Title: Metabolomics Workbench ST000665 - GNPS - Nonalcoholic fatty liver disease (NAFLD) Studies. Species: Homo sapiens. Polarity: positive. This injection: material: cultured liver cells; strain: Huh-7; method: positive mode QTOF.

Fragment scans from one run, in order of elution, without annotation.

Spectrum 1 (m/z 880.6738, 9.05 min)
peak_list = {59.0624: 10, 184.0722: 8, 217.0161: 5, 453.4294: 7, 467.3686: 2, 547.4674: 4, 549.4877: 18, 551.5004: 7, 573.4816: 9, 575.4991: 8, 577.5159: 11, 589.4765: 7, 589.4982: 3, 591.5007: 4, 601.5104: 6, 607.4958: 4, 617.5008: 4, 686.6432: 60, 739.6574: 100, 822.6723: 4, 829.7324: 6, 845.7115: 10, 862.7376: 3, 863.7232: 3, 863.7700: 3, 869.6981: 3, 869.7252: 4, 880.6807: 45}

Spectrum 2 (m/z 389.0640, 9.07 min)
peak_list = {116.9684: 30, 134.9786: 4, 152.9889: 2, 195.0367: 100, 329.0076: 2, 371.0558: 17, 389.0666: 5}

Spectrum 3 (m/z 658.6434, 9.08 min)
peak_list = {147.1190: 1, 262.2516: 13, 264.2751: 1, 280.2638: 3, 290.2826: 9, 291.1129: 1, 292.3038: 2, 308.2949: 1, 313.2732: 1, 328.2991: 1, 329.2993: 1, 342.3139: 1, 347.1806: 2, 357.3301: 1, 368.3916: 2, 370.3437: 2, 371.3493: 1, 385.2315: 1, 387.3600: 3, 441.2947: 4, 591.3961: 1, 623.5900: 14, 628.6481: 2, 640.6414: 6, 641.5927: 1, 647.4590: 10, 656.5409: 1, 658.6469: 100}

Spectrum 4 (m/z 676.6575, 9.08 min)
peak_list = {250.2534: 2, 262.2537: 25, 264.2695: 1, 280.2643: 3, 290.2845: 14, 292.2979: 2, 308.2953: 2, 368.3885: 2, 396.4193: 1, 628.6448: 1, 640.6414: 12, 658.6492: 100, 676.6542: 57}

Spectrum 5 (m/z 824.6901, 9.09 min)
peak_list = {184.0738: 12, 507.4417: 1, 509.4554: 1, 521.4572: 2, 523.3978: 2, 523.4706: 2, 525.4194: 4, 533.4589: 2, 535.4717: 10, 537.4865: 8, 547.4753: 1, 549.4860: 22, 551.4607: 10, 553.4500: 3, 561.4905: 1, 563.4999: 3, 565.4803: 4, 577.5146: 1, 579.4601: 2, 579.4919: 1, 605.5527: 2, 683.6017: 2, 764.6334: 1, 765.5902: 1, 789.6950: 2, 807.6961: 4, 822.0576: 1, 824.6948: 100}

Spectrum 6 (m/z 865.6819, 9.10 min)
peak_list = {59.0627: 2, 339.2894: 2, 547.4716: 31, 548.4748: 53, 549.4891: 11, 550.4908: 23, 551.4977: 2, 565.4789: 3, 566.4839: 4, 573.4891: 8, 574.4892: 15, 575.5037: 45, 576.5083: 100, 577.5187: 6, 578.5221: 10, 591.4885: 3, 592.5059: 3, 593.5098: 3, 594.5112: 3, 601.5140: 3, 602.5223: 6, 603.5372: 2, 604.5427: 5, 682.6504: 6, 806.6411: 15, 812.7290: 4, 830.7305: 74, 848.7388: 31}

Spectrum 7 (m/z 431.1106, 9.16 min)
peak_list = {116.9683: 18, 134.9794: 4, 195.0365: 72, 237.0829: 100, 431.1120: 8}

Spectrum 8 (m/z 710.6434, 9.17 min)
peak_list = {59.0626: 5, 326.2729: 2, 339.2891: 3, 340.2934: 3, 341.2949: 2, 369.3534: 11, 387.3609: 3, 410.3689: 3, 411.3445: 14, 423.3530: 5, 424.3894: 2, 425.3914: 3, 437.3639: 7, 438.4010: 2, 439.3791: 35, 465.3931: 38, 467.4088: 19, 493.4256: 67, 495.4416: 3, 521.4553: 32, 535.4760: 2, 549.4869: 6, 563.4942: 2, 591.5349: 3, 623.6486: 2, 647.6492: 5, 675.6094: 100, 693.6192: 6}

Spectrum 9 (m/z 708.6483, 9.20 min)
peak_list = {299.2583: 1, 311.2581: 9, 313.2729: 3, 325.2736: 11, 327.2876: 1, 339.2887: 16, 341.3105: 1, 353.3069: 2, 367.3338: 3, 385.3465: 2, 395.3521: 2, 409.3301: 2, 409.3678: 19, 421.3665: 1, 423.3813: 19, 435.3767: 2, 437.3988: 15, 449.4054: 2, 577.5152: 3, 593.5466: 1, 603.5379: 1, 673.6111: 100, 691.6230: 9, 708.6459: 61}

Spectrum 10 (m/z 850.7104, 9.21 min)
peak_list = {339.2874: 3, 439.3055: 3, 467.3400: 3, 521.4554: 4, 533.4548: 4, 535.4741: 9, 537.4857: 11, 547.4717: 7, 549.4855: 21, 550.4593: 3, 551.4401: 50, 553.4490: 4, 559.4706: 6, 561.4866: 16, 563.5020: 34, 565.4874: 10, 573.4866: 3, 575.5045: 100, 577.5040: 48, 578.5211: 3, 579.4617: 46, 589.5182: 7, 591.5033: 16, 603.5347: 7, 605.5170: 11, 703.5527: 4, 815.7089: 29, 833.7119: 18}

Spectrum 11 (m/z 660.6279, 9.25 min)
peak_list = {135.1148: 1, 163.1483: 3, 189.1612: 1, 233.2290: 1, 257.2275: 1, 259.2447: 3, 278.2855: 4, 280.2986: 3, 292.3000: 15, 310.3087: 2, 320.3292: 2, 337.2754: 1, 361.3553: 1, 362.3571: 1, 369.3528: 21, 370.3615: 1, 387.3624: 8, 457.4019: 2, 471.4096: 2, 513.4622: 2, 625.5903: 100, 630.6541: 2, 640.5493: 1, 640.6332: 2, 641.6261: 2, 642.6379: 42, 643.5916: 2, 643.6230: 4}

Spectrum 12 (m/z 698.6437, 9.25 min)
peak_list = {123.1169: 3, 149.1349: 4, 159.1182: 2, 189.1641: 3, 203.1790: 4, 217.1952: 3, 283.2454: 2, 285.2605: 3, 313.2742: 15, 314.2788: 21, 315.2815: 9, 342.3124: 4, 360.3540: 6, 369.3528: 7, 407.3686: 12, 423.3838: 9, 424.3890: 23, 425.3846: 38, 439.3770: 3, 453.3939: 11, 467.4108: 10, 481.4231: 12, 495.4434: 5, 509.4520: 5, 640.6274: 14, 663.6169: 100, 681.6198: 19, 698.6445: 100}

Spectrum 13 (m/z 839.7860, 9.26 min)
peak_list = {313.2739: 4, 521.4562: 5, 522.4582: 10, 523.4706: 4, 524.4734: 6, 538.4552: 5, 539.4554: 3, 540.4589: 3, 547.4741: 14, 548.4755: 27, 549.4871: 49, 550.4913: 100, 551.5021: 33, 552.5067: 61, 563.5001: 3, 564.5039: 7, 565.4807: 28, 566.4860: 51, 567.4948: 3, 568.4922: 4, 575.5037: 3, 576.5036: 5, 577.5199: 6, 578.5207: 18, 594.5162: 6, 779.5905: 6, 804.7129: 20, 822.7242: 23}

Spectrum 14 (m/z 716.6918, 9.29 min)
peak_list = {59.0631: 34, 575.5030: 6, 601.4974: 1, 609.2558: 1, 639.6279: 1, 699.5748: 1, 714.3631: 1, 716.6891: 100}

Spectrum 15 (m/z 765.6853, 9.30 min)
peak_list = {59.0633: 9, 184.0723: 2, 292.2990: 8, 343.2535: 2, 466.3792: 2, 489.3990: 2, 491.4149: 3, 492.4080: 2, 494.4155: 4, 521.4345: 3, 521.4553: 4, 522.4438: 3, 540.5336: 3, 580.5127: 2, 624.4864: 3, 642.6633: 3, 648.6578: 3, 660.6664: 31, 666.6750: 8, 678.6575: 2, 678.6839: 9, 680.6205: 76, 682.6165: 2, 683.6241: 9, 703.6111: 7, 748.6931: 3, 748.7225: 5, 765.6786: 100}

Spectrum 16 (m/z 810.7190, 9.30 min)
peak_list = {184.0733: 26, 313.2738: 3, 495.4395: 5, 509.4166: 5, 519.4411: 3, 521.4493: 3, 523.4689: 32, 534.4898: 2, 537.4512: 57, 545.4567: 1, 547.4836: 1, 549.4854: 13, 550.4965: 2, 551.5007: 38, 565.4811: 25, 575.4999: 1, 577.5284: 1, 579.5327: 6, 593.5132: 2, 605.5411: 2, 627.5333: 7, 669.6382: 2, 728.6057: 1, 751.5191: 6, 751.5508: 3, 793.6852: 6, 807.9998: 2, 810.7123: 100}

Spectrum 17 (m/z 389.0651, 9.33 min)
peak_list = {116.9686: 30, 134.9789: 4, 152.9894: 2, 195.0366: 100, 329.0073: 1, 371.0548: 18, 389.0655: 6}

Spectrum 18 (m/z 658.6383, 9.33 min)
peak_list = {360.3498: 16, 369.3495: 17, 640.6279: 100, 641.5867: 2, 658.6453: 52}

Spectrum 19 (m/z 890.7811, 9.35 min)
peak_list = {253.2160: 2, 265.2528: 2, 339.2897: 3, 547.4697: 2, 549.4856: 12, 565.4806: 2, 573.4870: 20, 575.5019: 38, 576.5048: 3, 577.5156: 18, 589.4791: 3, 590.4844: 5, 591.4960: 100, 592.5040: 2, 593.5103: 7, 599.5022: 4, 601.5178: 19, 603.5330: 77, 604.5356: 2, 605.5380: 3, 617.5125: 12, 618.5174: 2, 619.5280: 17, 837.7297: 5, 855.7398: 44, 873.7486: 14, 887.9193: 2, 890.7740: 87}

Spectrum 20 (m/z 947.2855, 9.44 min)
peak_list = {59.0632: 8, 100.1129: 37, 184.0726: 4, 591.5536: 5, 603.5321: 4, 604.5224: 4, 628.5308: 4, 629.5219: 6, 647.5214: 4, 753.6085: 4, 887.6746: 4, 911.7880: 7, 929.8351: 8, 947.2833: 100}

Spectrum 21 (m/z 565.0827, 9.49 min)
peak_list = {116.9686: 3, 159.0140: 1, 195.0366: 28, 268.9511: 4, 295.0045: 1, 310.9968: 5, 329.0085: 13, 353.0442: 4, 371.0554: 100, 565.0862: 7}

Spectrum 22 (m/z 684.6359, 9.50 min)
peak_list = {135.1191: 1, 147.1170: 2, 161.1332: 2, 175.1485: 1, 243.2102: 2, 257.2231: 1, 259.2452: 1, 273.2549: 1, 285.2433: 3, 299.2582: 7, 313.2758: 4, 367.3355: 14, 368.3402: 1, 369.3522: 100, 370.3564: 6, 371.3565: 3, 383.3385: 1, 384.3274: 2, 385.3469: 9, 411.3855: 5, 425.4018: 8, 439.4132: 3, 649.6051: 59, 667.6049: 7, 684.6374: 22}

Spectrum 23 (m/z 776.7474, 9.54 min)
peak_list = {284.2940: 10, 477.3930: 19, 479.4104: 22, 491.4094: 18, 493.4254: 11, 494.4911: 21, 504.5133: 9, 505.4252: 60, 507.4398: 47, 512.5024: 7, 519.4406: 27, 520.5062: 11, 521.4548: 8, 522.5244: 100, 531.4396: 6, 533.4563: 37, 535.4705: 10, 538.5166: 7, 540.5363: 35, 545.4550: 17, 547.4694: 27, 559.4725: 7, 561.4879: 14, 573.4873: 8, 575.4993: 8, 589.5181: 6, 758.7358: 49, 759.6509: 7}

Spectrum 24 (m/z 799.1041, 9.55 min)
peak_list = {184.0742: 1, 217.0178: 63, 393.0381: 4, 411.0470: 100, 544.4965: 1, 545.4465: 1, 587.0637: 4, 605.0765: 31, 781.6556: 1, 796.1640: 1, 799.1006: 12}

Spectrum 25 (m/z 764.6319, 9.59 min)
peak_list = {121.1019: 1, 135.1179: 1, 183.1748: 1, 209.1911: 1, 211.2058: 1, 219.2115: 1, 237.2221: 4, 257.2121: 2, 265.2528: 1, 285.2438: 1, 311.2595: 2, 465.3944: 39, 467.4091: 6, 491.4094: 14, 491.8499: 1, 493.4240: 100, 495.4400: 2, 519.4412: 44, 521.4557: 64, 523.4731: 2, 547.4713: 58, 549.4879: 14, 575.5032: 21, 577.5195: 2, 603.5323: 5, 747.6459: 7, 762.2254: 2}

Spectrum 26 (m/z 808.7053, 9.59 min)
peak_list = {88.0776: 6, 100.1132: 5, 184.0721: 14, 264.2693: 4, 285.2455: 3, 313.2772: 4, 495.4391: 17, 502.4962: 4, 507.4518: 6, 508.4735: 13, 509.4765: 28, 521.4548: 18, 523.4730: 100, 534.4858: 10, 535.4395: 5, 535.4908: 33, 536.5103: 3, 537.4418: 3, 537.5045: 6, 549.4852: 46, 551.5031: 23, 563.4724: 5, 577.5218: 14, 625.5142: 7, 749.4996: 7, 749.5316: 3, 773.6337: 3, 791.7283: 69}

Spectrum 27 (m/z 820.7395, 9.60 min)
peak_list = {100.1128: 14, 184.0726: 2, 519.4365: 2, 520.5052: 4, 521.4468: 2, 521.5092: 7, 522.5234: 5, 523.4727: 3, 523.5276: 10, 533.4497: 2, 537.4884: 3, 538.5211: 2, 539.5240: 4, 541.5386: 4, 547.4688: 4, 549.4808: 3, 566.4234: 2, 637.5208: 2, 743.6220: 2, 762.5972: 6, 785.7571: 13, 802.7665: 3, 803.6617: 2, 803.7643: 100, 818.0209: 3, 820.7277: 83}

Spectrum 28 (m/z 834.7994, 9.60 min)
peak_list = {59.0626: 2, 88.0769: 9, 100.1133: 2, 184.0738: 2, 311.2590: 2, 313.2737: 2, 339.2885: 2, 521.4563: 20, 523.4725: 3, 534.4887: 22, 535.4901: 48, 543.4310: 2, 547.4721: 30, 549.4866: 100, 551.5023: 12, 561.4492: 5, 562.5195: 2, 563.4713: 5, 563.5236: 4, 565.4873: 2, 575.5021: 43, 577.5145: 19, 589.4839: 3, 603.5317: 7, 651.5300: 2, 799.6837: 2, 817.6750: 3, 817.7397: 49}

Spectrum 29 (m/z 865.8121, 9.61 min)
peak_list = {313.2754: 2, 519.4415: 6, 520.4432: 8, 548.4766: 3, 549.4869: 10, 550.4926: 18, 551.5037: 7, 552.5060: 12, 563.4666: 7, 564.4705: 13, 565.4835: 56, 566.4869: 100, 574.4891: 3, 576.5084: 3, 577.5197: 46, 578.5228: 93, 579.5335: 2, 580.5388: 6, 591.4979: 46, 592.5024: 94, 593.5145: 7, 594.5176: 12, 606.5541: 4, 620.5313: 6, 622.4895: 2, 830.7277: 7, 848.7408: 29, 862.9880: 2}

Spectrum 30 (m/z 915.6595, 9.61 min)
peak_list = {195.0360: 63, 339.2920: 9, 534.4869: 17, 575.5027: 9, 576.5089: 10, 577.5195: 31, 578.5204: 50, 580.5311: 7, 591.4968: 27, 592.5013: 39, 601.5217: 11, 602.5196: 28, 603.5349: 9, 604.5371: 32, 615.4973: 35, 616.5004: 65, 617.5153: 8, 618.5145: 13, 627.5342: 10, 628.5377: 16, 641.5087: 7, 642.5155: 13, 644.5431: 7, 816.7321: 7, 880.7422: 35, 895.7402: 18, 898.7554: 100, 915.6485: 35}
